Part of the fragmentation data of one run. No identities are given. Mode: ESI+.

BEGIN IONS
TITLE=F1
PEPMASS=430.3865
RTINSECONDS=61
430.3917 21
428.2474 7
428.2150 8
427.9027 6
427.3189 6
382.8295 6
351.2906 7
313.3050 6
312.2935 10
311.2951 14
294.9364 9
250.8864 7
226.9930 8
226.9522 100
164.9187 6
158.9963 10
158.9642 28
137.9302 8
END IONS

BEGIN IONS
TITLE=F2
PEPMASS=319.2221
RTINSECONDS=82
319.2234 10
317.2153 7
258.9999 6
248.9830 6
241.9890 6
240.9890 60
237.9717 6
227.1014 6
202.9900 6
180.9842 34
164.9668 13
163.9761 10
162.9734 100
160.9944 7
160.9035 6
158.9710 6
134.9772 7
134.0160 6
END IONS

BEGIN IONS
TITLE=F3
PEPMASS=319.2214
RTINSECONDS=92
319.2245 12
317.2152 6
297.9041 5
258.9960 5
243.9074 5
241.9837 10
240.9876 34
238.9763 6
185.0173 6
183.9714 8
181.9908 6
180.9844 32
180.9533 6
176.0357 6
166.9662 5
163.9769 10
162.9746 100
90.9508 7
END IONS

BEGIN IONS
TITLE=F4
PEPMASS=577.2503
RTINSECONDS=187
528.5003 7
373.1541 16
349.1147 8
333.2036 8
332.2012 7
332.1163 8
331.1060 100
330.8897 7
273.0630 7
269.1361 7
265.1324 8
249.0638 10
245.0647 7
242.0995 7
227.0581 10
219.0940 8
201.1123 7
201.0841 17
END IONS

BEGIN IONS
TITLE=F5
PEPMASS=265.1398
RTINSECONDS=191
265.1411 100
263.1248 10
257.9378 4
248.1959 4
245.9566 4
223.9463 4
214.0886 4
196.8519 5
194.1232 4
184.9688 5
162.0997 4
161.0501 4
160.9567 4
147.1167 5
147.0467 4
137.0948 4
129.0924 4
120.0613 4
END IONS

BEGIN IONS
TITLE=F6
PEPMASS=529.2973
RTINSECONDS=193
527.2935 3
497.5081 4
450.0786 3
398.0195 3
364.1395 3
331.1359 3
298.9769 4
284.1556 18
283.1506 100
271.1542 3
270.1426 7
269.1349 51
265.1389 5
221.0704 4
183.0607 3
179.9673 3
179.8738 4
142.0710 3
END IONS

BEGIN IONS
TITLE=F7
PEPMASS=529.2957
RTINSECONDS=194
468.9766 3
452.9790 3
448.2360 3
409.1916 3
406.0583 4
402.1426 3
316.0085 4
286.1645 3
285.1570 3
284.1545 25
283.1514 100
271.1545 3
270.1383 10
269.1352 58
250.9621 3
247.1846 4
147.0902 4
115.0759 3
END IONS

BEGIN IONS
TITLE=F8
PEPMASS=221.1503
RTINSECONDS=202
221.1518 100
219.1217 8
192.0604 6
185.1069 5
180.1302 7
178.9402 6
171.0794 6
170.1075 5
168.0326 6
159.0716 8
153.9614 6
140.9964 5
139.0001 6
134.9560 14
133.9955 5
133.0988 5
128.0584 6
116.9683 5
END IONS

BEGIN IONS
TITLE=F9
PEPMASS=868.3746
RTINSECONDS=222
823.0540 8
816.8383 6
813.4355 5
800.9091 6
759.9311 6
456.1695 10
455.2430 6
455.1655 11
454.2628 5
454.1672 32
453.1687 100
438.1992 5
437.1956 5
409.1190 5
362.1981 7
355.1930 6
320.8761 6
283.1533 7
END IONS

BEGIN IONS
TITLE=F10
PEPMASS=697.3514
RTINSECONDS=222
631.1824 6
576.7634 7
453.1715 20
438.1966 26
437.1937 100
411.2104 6
350.8975 6
346.0098 6
341.1306 7
307.1547 5
303.9307 7
290.8281 5
288.9276 6
283.1482 9
264.1646 7
226.9475 6
193.1013 6
170.0114 5
END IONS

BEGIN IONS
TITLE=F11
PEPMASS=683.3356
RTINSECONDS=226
647.5478 4
555.8364 3
474.4688 4
467.0007 3
439.1987 12
438.1936 37
437.1944 100
412.8339 4
354.7019 4
343.6525 5
341.2372 3
331.8857 3
297.8907 4
291.1543 4
271.7662 3
269.1453 4
223.1461 4
141.0649 3
END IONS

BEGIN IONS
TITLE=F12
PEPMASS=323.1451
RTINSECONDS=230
323.1466 100
321.1649 11
304.8575 7
268.0204 8
267.0961 8
261.0050 8
244.9778 9
243.1749 7
227.0776 7
208.9524 12
207.0556 8
199.0634 8
161.0627 8
152.1178 7
151.0718 7
148.8934 7
128.0133 7
125.0234 8
END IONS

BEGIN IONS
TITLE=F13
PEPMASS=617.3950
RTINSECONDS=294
551.2493 5
335.1738 7
334.2445 6
332.1906 15
331.1844 100
329.2128 5
313.1747 7
311.1324 5
307.0398 5
291.1949 6
272.2719 5
268.1769 5
265.1877 5
230.0859 8
229.0793 19
188.0749 7
145.0233 6
102.9184 5
END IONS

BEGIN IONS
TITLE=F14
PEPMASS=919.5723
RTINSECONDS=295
807.1720 27
789.9954 100
765.0906 37
738.7019 32
726.2736 31
677.9896 44
651.3512 27
635.3536 27
633.3666 52
573.7812 28
545.1049 30
479.2550 31
453.9478 46
349.1631 29
343.1956 47
269.1324 27
229.0699 30
107.0855 27
END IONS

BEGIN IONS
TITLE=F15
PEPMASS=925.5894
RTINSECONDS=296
924.0138 9
923.0171 34
922.0099 100
836.4427 7
829.8269 8
789.9775 10
641.3771 7
639.3740 11
565.9490 7
564.8845 7
559.2570 8
541.2421 7
455.0013 8
357.1494 8
345.1704 7
331.1868 7
229.0800 8
199.0692 8
END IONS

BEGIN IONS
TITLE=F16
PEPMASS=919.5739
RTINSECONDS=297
789.9902 58
708.8195 41
677.9791 51
634.3615 100
633.3655 97
633.2743 36
617.3583 59
501.2512 95
501.0164 43
476.1394 39
473.9841 36
435.1774 36
365.1771 42
343.1294 46
331.1732 36
308.1496 40
229.0801 38
167.0335 37
END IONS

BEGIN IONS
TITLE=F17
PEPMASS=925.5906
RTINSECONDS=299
924.0180 17
923.0126 48
922.0082 100
789.9859 20
677.9804 14
644.3682 9
643.3633 9
640.3811 20
639.3809 27
561.1931 8
357.1438 15
353.1636 11
331.1885 12
325.1739 21
313.1729 15
307.1590 13
229.0813 38
211.0604 12
END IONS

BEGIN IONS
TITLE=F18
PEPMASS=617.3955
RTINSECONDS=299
614.3071 5
374.2093 6
361.2488 5
334.2137 6
333.1931 10
332.1853 18
331.1848 100
314.1789 8
313.1794 8
309.2018 9
233.1808 5
229.1816 6
229.0816 28
218.0988 5
217.0804 5
207.1007 10
202.0533 5
155.1192 7
END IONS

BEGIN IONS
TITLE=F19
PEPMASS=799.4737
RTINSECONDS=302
734.3010 8
708.8666 8
665.5493 9
547.1086 9
522.7984 7
459.2168 10
413.2627 7
412.2355 20
411.2345 100
365.1616 7
303.2478 7
288.9176 7
281.1648 11
269.1269 6
253.0467 8
239.0598 9
237.0031 9
135.0016 8
END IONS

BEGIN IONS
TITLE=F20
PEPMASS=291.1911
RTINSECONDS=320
291.1936 100
289.1811 9
289.1339 5
271.1925 6
256.1992 6
243.1345 6
239.2443 7
231.0767 6
214.9278 6
214.1380 5
211.9599 5
179.0688 6
164.9978 5
160.1339 13
140.1448 5
137.1274 7
124.0442 7
102.0924 6
END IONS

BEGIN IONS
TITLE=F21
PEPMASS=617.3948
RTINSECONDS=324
614.3657 8
520.2767 8
372.2064 9
349.1481 8
333.1994 13
332.1890 27
331.1858 100
327.1870 9
313.1703 31
310.2030 8
307.2315 9
295.2115 8
295.1876 8
201.0521 74
197.0335 10
191.0141 8
189.0509 8
103.9869 9
END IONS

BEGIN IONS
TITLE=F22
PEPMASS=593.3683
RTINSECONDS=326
507.2569 9
421.1753 8
365.1806 11
331.1758 8
326.1727 9
325.1710 9
311.1920 9
310.2032 13
309.2021 100
295.2115 9
217.9869 11
207.1044 9
199.0972 9
180.0724 13
179.0690 18
177.1306 10
156.0994 10
132.9863 9
END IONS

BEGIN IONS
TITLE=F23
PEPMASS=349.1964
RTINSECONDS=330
349.1989 100
347.2216 7
347.1941 11
347.1687 7
344.7600 7
333.2211 5
324.0274 5
321.0897 5
312.9599 6
307.1617 10
282.9023 6
273.1852 5
270.1353 5
263.1309 5
229.0608 5
216.1869 5
183.0876 6
127.0517 6
END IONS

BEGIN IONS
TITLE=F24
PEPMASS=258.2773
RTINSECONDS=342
258.2796 100
256.2972 15
256.2627 6
256.0748 8
238.0849 6
227.1014 8
219.0956 6
217.9602 9
211.0599 6
189.1594 9
162.9518 10
147.9479 8
143.9769 6
134.0898 7
128.9514 9
123.1174 6
118.9296 6
101.0616 6
END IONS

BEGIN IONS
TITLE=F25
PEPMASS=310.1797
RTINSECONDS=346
310.1826 100
294.1665 7
279.2167 10
277.2089 7
267.1614 8
265.9854 7
255.1751 7
247.0847 7
234.1506 7
230.8894 7
201.1323 6
195.1362 7
179.0724 8
171.0431 9
159.1169 8
147.0806 6
137.1020 8
118.0857 7
END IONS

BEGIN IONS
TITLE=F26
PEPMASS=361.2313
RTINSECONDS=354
361.2360 100
359.2925 8
339.0104 7
337.1081 8
329.2527 6
314.2040 7
303.1227 12
299.1046 6
292.9122 6
281.1651 9
277.1394 6
266.1413 6
232.9257 7
232.0816 6
230.1253 7
201.1182 6
149.1316 6
141.0911 6
END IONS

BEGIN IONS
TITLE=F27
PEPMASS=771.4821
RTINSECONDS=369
771.4886 100
766.8582 9
649.2759 9
600.4786 7
599.1727 7
571.2342 7
431.3133 8
430.9167 7
399.1757 9
373.1590 7
345.1371 8
341.1970 8
325.0921 8
278.9041 9
253.0436 8
220.9522 9
209.1222 10
161.0527 9
END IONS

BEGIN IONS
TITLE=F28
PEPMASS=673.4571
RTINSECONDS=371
540.3300 6
361.2322 12
360.2204 32
359.2154 100
357.1367 8
341.2041 8
339.1819 7
261.0981 10
245.1116 21
243.0817 10
229.0697 6
217.1132 6
216.1082 7
215.1010 13
183.1386 6
173.0572 27
159.0399 12
145.0245 7
END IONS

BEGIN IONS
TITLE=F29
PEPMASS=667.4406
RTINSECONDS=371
536.3344 16
535.3277 23
439.2358 31
371.2104 67
356.2214 13
354.2022 49
353.1992 95
351.1866 12
336.1894 22
335.1896 78
276.1186 21
275.1181 42
271.1216 13
258.1102 40
257.1060 87
245.1050 15
240.0985 12
239.0949 100
END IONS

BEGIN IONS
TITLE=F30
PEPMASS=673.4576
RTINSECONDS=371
373.1935 4
363.2407 5
361.2325 11
361.1865 5
360.2200 27
359.2170 100
357.1414 4
342.2090 5
341.2060 6
337.2309 4
275.1158 4
259.1232 4
257.1151 5
245.1118 11
216.1082 7
215.1013 4
201.0870 5
173.0525 5
END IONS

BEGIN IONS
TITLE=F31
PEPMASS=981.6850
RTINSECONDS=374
673.4616 17
669.4520 16
668.4468 33
667.4464 100
536.3307 10
535.3279 32
439.2366 30
372.2156 13
371.2104 38
359.2172 27
354.2039 15
353.1990 88
336.1910 16
335.1889 56
275.1165 40
258.1095 10
257.1073 71
239.0957 59
END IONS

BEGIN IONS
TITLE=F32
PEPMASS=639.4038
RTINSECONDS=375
639.4082 100
519.3356 4
460.8343 3
451.2390 4
448.1898 3
364.2247 3
363.2121 6
360.2357 4
359.2219 4
337.2318 5
335.1866 5
284.2057 4
257.1038 5
239.0876 4
198.9372 4
170.0919 5
97.0636 4
83.0834 3
END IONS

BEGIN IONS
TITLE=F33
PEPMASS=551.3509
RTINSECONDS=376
551.3554 100
548.2964 8
519.3424 6
479.2748 6
465.2451 14
433.2412 6
352.1672 6
351.1539 6
341.2082 7
332.1362 6
299.1492 7
271.0978 7
255.0956 7
239.0923 9
235.1272 22
224.7870 7
205.0879 6
170.9962 6
END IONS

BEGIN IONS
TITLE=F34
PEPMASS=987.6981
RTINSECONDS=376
674.4651 41
673.4623 55
669.4534 12
668.4439 10
536.3404 8
372.2201 9
360.2176 42
359.2156 100
354.2035 12
353.2035 15
342.2083 7
341.2056 36
335.1913 11
275.1152 8
258.1158 14
257.1114 48
256.1025 7
245.1118 17
END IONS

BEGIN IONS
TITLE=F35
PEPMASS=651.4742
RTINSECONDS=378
649.4362 2
535.3326 4
371.2119 4
354.1989 2
353.1995 5
341.2070 5
338.2384 30
337.2363 100
335.1891 4
319.2264 4
275.1180 3
257.1040 2
236.1338 6
235.1317 35
224.1283 2
214.1268 2
177.1266 4
166.0989 3
END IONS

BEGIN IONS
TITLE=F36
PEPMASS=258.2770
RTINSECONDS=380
258.2797 100
239.1040 7
223.1283 8
219.0781 9
214.9337 7
213.1174 8
213.0825 9
209.0847 9
203.0923 8
199.0719 7
189.0392 8
187.0638 8
173.0027 7
153.0272 7
119.1388 7
119.0866 7
97.9654 7
62.0725 8
END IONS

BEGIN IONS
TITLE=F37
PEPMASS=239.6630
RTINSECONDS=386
227.1259 20
225.1460 72
218.1343 100
207.1246 21
206.0636 21
204.1205 23
202.1862 21
196.1103 21
195.1168 21
195.0724 20
191.0417 28
189.0941 24
188.0177 21
165.1028 65
151.0866 25
143.0709 23
140.0531 20
106.0648 21
END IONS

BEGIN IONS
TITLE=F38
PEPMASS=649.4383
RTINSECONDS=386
631.4277 3
369.2109 2
360.2360 3
359.2246 2
353.1990 3
338.2398 19
337.2353 100
335.1904 3
319.2194 6
297.1807 2
289.8317 3
235.1314 8
229.0716 4
211.0647 4
208.1024 8
207.0996 56
189.9625 2
149.0944 4
END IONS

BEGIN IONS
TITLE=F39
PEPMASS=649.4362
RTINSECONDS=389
646.7592 5
353.2089 5
338.2349 14
337.2908 7
337.2347 100
331.1762 5
301.1003 5
292.2315 5
268.1739 6
251.1294 5
239.0926 6
237.1504 5
236.1331 5
235.1300 9
208.0984 8
207.1003 47
177.1254 5
175.1108 5
END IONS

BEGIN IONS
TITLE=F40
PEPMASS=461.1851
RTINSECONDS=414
461.1848 5
458.1045 6
441.3353 6
398.1585 6
359.1337 6
358.1187 22
357.1242 25
356.8975 6
356.1799 6
356.1186 100
341.1637 8
315.2484 7
253.1416 8
235.1382 7
108.0823 7
105.0670 6
END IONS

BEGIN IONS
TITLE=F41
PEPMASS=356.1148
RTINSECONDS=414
338.3743 8
323.2246 12
278.1841 33
277.1797 100
262.1345 8
258.2959 7
253.1162 8
229.1421 7
191.1460 7
185.1204 8
183.1091 7
178.9784 10
163.1122 7
151.0718 10
147.1159 10
137.1298 8
137.0590 48
126.9014 9
END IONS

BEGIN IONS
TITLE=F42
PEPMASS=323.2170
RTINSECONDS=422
323.2198 31
321.2830 5
321.2411 64
308.0903 5
305.2087 7
300.0723 7
279.2334 5
277.1712 6
249.1469 5
222.1175 5
221.1187 14
211.0690 6
194.0890 20
193.0844 100
166.0630 5
163.0665 5
153.1258 5
149.0948 6
END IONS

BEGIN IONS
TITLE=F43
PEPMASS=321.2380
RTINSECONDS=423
321.2402 100
319.2237 10
305.2495 10
277.1802 12
277.0729 5
276.2026 6
234.1143 7
223.1373 5
222.1190 6
221.1151 5
221.0676 6
209.1210 7
206.7838 7
194.0857 9
193.0833 59
177.0591 6
162.0137 5
149.0902 6
END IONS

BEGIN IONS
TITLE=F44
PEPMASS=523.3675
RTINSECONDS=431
523.3705 59
517.4079 2
477.3730 2
454.2970 2
412.9878 2
412.3330 2
308.7050 2
299.0906 2
274.1833 16
273.9454 2
273.1790 100
272.9255 2
251.1828 2
193.1970 2
185.0150 2
165.0567 2
151.8824 2
145.1014 2
END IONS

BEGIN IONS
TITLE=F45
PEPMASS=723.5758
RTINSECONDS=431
723.5788 20
654.3409 12
531.4114 14
515.4116 12
514.3845 31
513.3831 45
497.3810 15
496.3727 20
495.3691 81
409.1467 15
321.1976 25
304.1880 18
303.1840 64
286.1808 19
285.1750 67
273.1823 27
268.1671 15
267.1626 100
END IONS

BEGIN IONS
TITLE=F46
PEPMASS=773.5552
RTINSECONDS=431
773.5608 97
599.0266 3
558.2599 3
557.2825 3
523.3701 11
520.1224 3
513.3945 3
503.3697 3
496.2621 3
455.3131 4
452.2003 3
349.1891 3
341.1639 3
275.1884 3
274.1833 20
273.1801 100
243.9451 3
241.7778 4
END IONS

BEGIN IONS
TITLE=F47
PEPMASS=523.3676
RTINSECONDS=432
523.3713 74
517.4184 2
491.7297 2
394.0091 1
381.3014 1
333.1197 1
316.0265 1
291.1953 3
275.1898 1
274.1842 20
273.2848 1
273.1802 100
273.1427 2
272.8961 1
226.9520 2
219.1991 1
193.1937 2
123.1221 2
END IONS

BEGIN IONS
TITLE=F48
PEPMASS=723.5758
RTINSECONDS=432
723.5861 33
653.3301 21
591.3619 22
585.3369 17
515.3913 16
514.3881 29
513.3810 61
497.3753 15
496.3740 34
495.3702 70
409.1575 16
304.1850 41
303.1824 78
286.1803 15
285.1729 59
274.1900 14
273.1803 35
267.1645 100
END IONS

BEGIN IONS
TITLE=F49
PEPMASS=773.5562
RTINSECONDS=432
773.5598 48
771.4802 2
771.3613 3
770.5966 3
620.3182 2
524.3756 4
523.3621 4
505.3099 2
500.3798 3
478.1524 2
409.1504 4
346.1731 2
308.1880 2
274.1825 16
273.1799 100
272.9158 3
271.1529 3
141.0675 2
END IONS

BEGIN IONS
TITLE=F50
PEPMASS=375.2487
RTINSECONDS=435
375.2519 100
355.2238 5
353.1637 8
351.2301 3
350.1309 3
333.2217 3
325.6920 3
320.1110 3
291.1070 3
273.1805 4
269.1884 3
260.1769 4
257.1753 3
240.9837 3
202.9907 4
124.1221 3
123.9625 3
123.1199 4
END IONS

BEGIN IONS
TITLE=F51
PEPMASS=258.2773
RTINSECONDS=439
258.2784 100
256.3036 10
256.2621 5
239.1771 7
225.1036 7
215.2055 9
190.1135 6
180.9860 7
170.9808 9
161.1338 8
125.0927 7
END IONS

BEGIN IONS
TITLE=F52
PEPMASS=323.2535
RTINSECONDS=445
323.2565 100
321.2415 17
308.2685 5
307.2639 6
283.2584 6
278.1871 6
277.1755 5
271.1995 6
267.1587 10
263.1280 6
237.2301 7
199.1198 6
190.1134 8
173.1364 5
151.1136 5
124.8657 5
119.0868 7
95.0881 8
END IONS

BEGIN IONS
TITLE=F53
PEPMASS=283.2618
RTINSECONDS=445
267.1649 56
240.1534 78
231.1224 81
226.0597 59
224.0926 60
222.9681 60
219.2077 75
213.1874 56
195.2058 68
189.1626 59
187.9932 59
185.0882 53
177.1652 79
165.1642 51
149.1316 100
140.1073 71
115.0739 62
END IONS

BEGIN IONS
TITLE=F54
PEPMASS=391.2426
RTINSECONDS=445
391.2463 100
389.1821 7
388.2838 5
386.3533 7
354.1892 6
349.1671 6
330.1198 7
326.8167 6
323.2568 9
321.2474 7
304.1982 5
303.1837 11
285.1768 6
267.1673 10
266.1933 6
262.1805 19
222.1785 6
133.1012 6
END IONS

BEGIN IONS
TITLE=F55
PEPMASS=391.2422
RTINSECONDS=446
391.2454 100
389.4175 7
389.1855 5
372.2334 5
363.1854 6
358.3200 6
337.2614 5
335.1382 5
326.1909 7
323.1365 5
303.1831 9
285.1759 19
269.1554 5
267.1648 10
262.1744 13
262.1347 10
251.1924 5
112.9917 6
END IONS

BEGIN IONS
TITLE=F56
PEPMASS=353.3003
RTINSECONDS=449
353.3035 100
351.2379 4
350.8014 4
335.2946 4
332.2226 4
329.2137 4
314.2114 4
313.1737 4
303.1876 7
288.9237 5
285.1747 4
284.1760 4
269.1884 4
267.1608 7
252.0765 4
241.1725 4
229.0733 4
143.1596 3
END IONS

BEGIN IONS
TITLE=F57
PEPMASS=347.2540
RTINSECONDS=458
347.2546 100
345.2591 8
327.0539 9
306.2524 8
303.1810 10
281.9027 10
271.0814 10
269.1684 10
267.1641 11
145.0678 10
END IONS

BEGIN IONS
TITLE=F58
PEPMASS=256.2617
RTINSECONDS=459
256.2645 100
245.7823 3
237.2239 3
237.1013 3
219.2080 3
193.9984 4
189.1626 3
188.0968 3
186.1861 4
170.0168 3
161.9024 4
158.9288 3
149.1340 3
147.1193 3
143.9915 3
142.1519 3
137.0857 3
102.0905 6
END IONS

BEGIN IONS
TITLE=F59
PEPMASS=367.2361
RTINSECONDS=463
367.2406 100
356.6985 6
346.2062 6
328.9889 5
327.1366 6
324.2855 6
303.1821 5
286.3026 5
284.1453 6
270.2826 6
256.9028 7
252.8853 6
252.0792 7
241.1625 6
241.0266 5
227.0687 5
173.1153 6
156.1392 6
END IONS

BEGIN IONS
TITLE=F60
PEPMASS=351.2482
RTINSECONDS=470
351.2496 100
349.2715 20
349.2030 24
334.2469 13
333.2377 37
326.0469 11
311.1442 18
303.1896 15
282.9047 14
267.1601 10
250.1447 20
249.1493 34
237.1444 19
209.1455 14
208.1439 30
179.1024 14
174.9736 10
149.0927 40
END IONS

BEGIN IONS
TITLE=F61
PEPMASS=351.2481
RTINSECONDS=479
349.2721 34
349.1869 8
332.2017 9
328.9460 11
305.2177 9
300.9071 8
288.9214 9
275.2118 9
249.1407 11
249.0810 9
232.0823 9
222.1223 13
221.1158 100
207.1705 9
181.0636 7
177.1255 10
153.0520 8
60.9553 9
END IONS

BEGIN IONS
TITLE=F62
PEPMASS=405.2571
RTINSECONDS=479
405.2597 100
383.2194 9
366.1970 17
363.6922 11
363.1763 9
345.1894 12
340.2131 14
324.2643 12
319.2144 10
317.1963 12
311.1994 9
307.1900 10
282.0867 9
281.1718 11
275.1061 10
251.1831 11
245.1090 8
243.2405 9
END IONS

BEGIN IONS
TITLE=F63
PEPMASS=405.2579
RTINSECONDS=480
405.2601 100
403.2372 5
357.2289 5
340.2058 6
317.2061 7
314.2041 5
304.2608 6
299.1900 11
295.8755 6
295.8139 6
283.2676 5
281.1812 5
220.0956 5
195.1225 6
193.0961 5
165.0211 7
155.0028 6
149.0199 6
END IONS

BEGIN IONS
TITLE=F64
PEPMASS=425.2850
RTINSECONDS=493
425.2870 100
422.8920 5
411.1096 7
394.8385 5
394.3326 6
386.1729 6
376.2901 6
358.2444 6
354.8931 6
347.0321 7
341.0793 5
326.1907 6
289.9263 5
288.9240 10
269.1911 7
175.9541 7
137.9418 5
80.8855 5
END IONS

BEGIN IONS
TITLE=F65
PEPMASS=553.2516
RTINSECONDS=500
553.2547 100
551.3757 7
539.4941 5
538.4409 6
537.9886 5
526.7322 4
511.1454 4
437.2511 5
435.3020 5
420.1892 4
419.1650 5
360.8895 6
328.2101 6
322.8219 4
297.2356 5
267.1712 4
235.0988 5
232.1247 6
END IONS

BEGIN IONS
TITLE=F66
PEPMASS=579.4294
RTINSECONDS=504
579.4316 83
576.4095 6
573.6249 6
493.1078 6
482.0847 5
465.2579 5
449.3497 6
321.1371 5
302.2152 20
301.2130 100
297.9224 5
287.1589 5
273.0575 5
264.0715 5
257.2535 5
242.9305 6
219.2023 5
123.1178 6
END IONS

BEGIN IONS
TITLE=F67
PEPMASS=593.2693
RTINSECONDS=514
593.2749 100
579.2535 7
564.2656 7
562.8851 8
535.2617 7
534.2679 7
533.2515 17
476.2307 6
461.2334 9
460.2253 14
447.2203 6
434.2566 10
335.2658 7
309.2754 6
289.1750 7
213.0076 7
204.9626 7
154.9210 6
END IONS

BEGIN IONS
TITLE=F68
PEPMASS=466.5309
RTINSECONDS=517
466.5359 100
464.2843 6
463.3311 7
461.8011 5
451.3217 5
426.1481 6
418.1357 5
409.3577 5
405.3820 6
351.8458 5
351.2862 5
312.0708 4
285.2337 6
243.9519 5
228.0477 6
222.9714 5
191.0943 5
171.0564 5
END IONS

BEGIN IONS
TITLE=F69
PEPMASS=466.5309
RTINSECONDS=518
466.5341 100
426.1518 4
423.2160 3
402.1672 4
388.3270 3
381.6980 4
328.8774 3
308.8348 3
302.2097 4
265.2787 4
241.0917 4
233.0230 4
220.9318 3
212.0994 3
201.9940 3
193.1210 3
158.9589 3
151.1454 3
END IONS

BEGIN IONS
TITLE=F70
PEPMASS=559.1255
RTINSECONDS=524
559.1298 33
418.3104 5
374.0941 5
357.8310 5
327.1838 6
306.2040 6
303.2173 5
302.2147 48
301.2115 100
301.1765 5
291.1851 6
278.2005 5
262.1253 5
235.1234 6
225.0946 5
220.9319 7
203.1069 7
143.0929 6
END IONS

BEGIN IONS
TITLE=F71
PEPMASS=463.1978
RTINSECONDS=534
463.1996 57
461.2833 86
453.8777 100
442.1870 90
391.2771 78
389.7672 88
382.1801 92
381.1888 82
329.2130 92
322.2039 75
304.8128 75
226.9491 78
201.1860 78
194.9085 71
165.0901 80
118.9414 78
END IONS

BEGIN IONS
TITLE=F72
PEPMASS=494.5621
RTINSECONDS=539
494.5662 100
492.5472 5
475.3541 4
447.3776 3
395.2543 4
385.0365 3
384.0104 4
356.8266 3
285.8620 4
263.1151 4
256.2601 3
226.9512 4
224.9363 3
215.1207 3
165.0620 4
156.9958 4
155.0573 4
137.1370 3
END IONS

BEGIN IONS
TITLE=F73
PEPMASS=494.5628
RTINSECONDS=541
494.5653 100
491.3413 3
452.4784 3
382.3024 5
381.2935 4
356.9052 4
328.2099 4
301.2244 3
294.9382 3
290.9233 3
262.9213 3
242.2900 3
235.2055 3
226.9500 8
226.7451 3
197.1369 3
165.1334 3
158.9638 6
END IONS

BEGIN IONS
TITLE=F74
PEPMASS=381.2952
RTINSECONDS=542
381.2973 100
378.3354 5
360.2401 5
340.1767 5
337.1815 5
332.2165 5
328.2790 7
263.1379 5
241.0764 6
239.2344 13
238.1536 6
236.9178 6
229.0733 6
158.9590 5
140.9920 5
127.1119 13
109.1015 14
104.0906 7
END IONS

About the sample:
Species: Cyanobacteria
Acquired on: maXis
Preparation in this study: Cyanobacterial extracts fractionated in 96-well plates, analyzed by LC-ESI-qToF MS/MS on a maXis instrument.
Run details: method: LC-ESI-qToF MS/MS, maXis
Study: Cyanobacteria
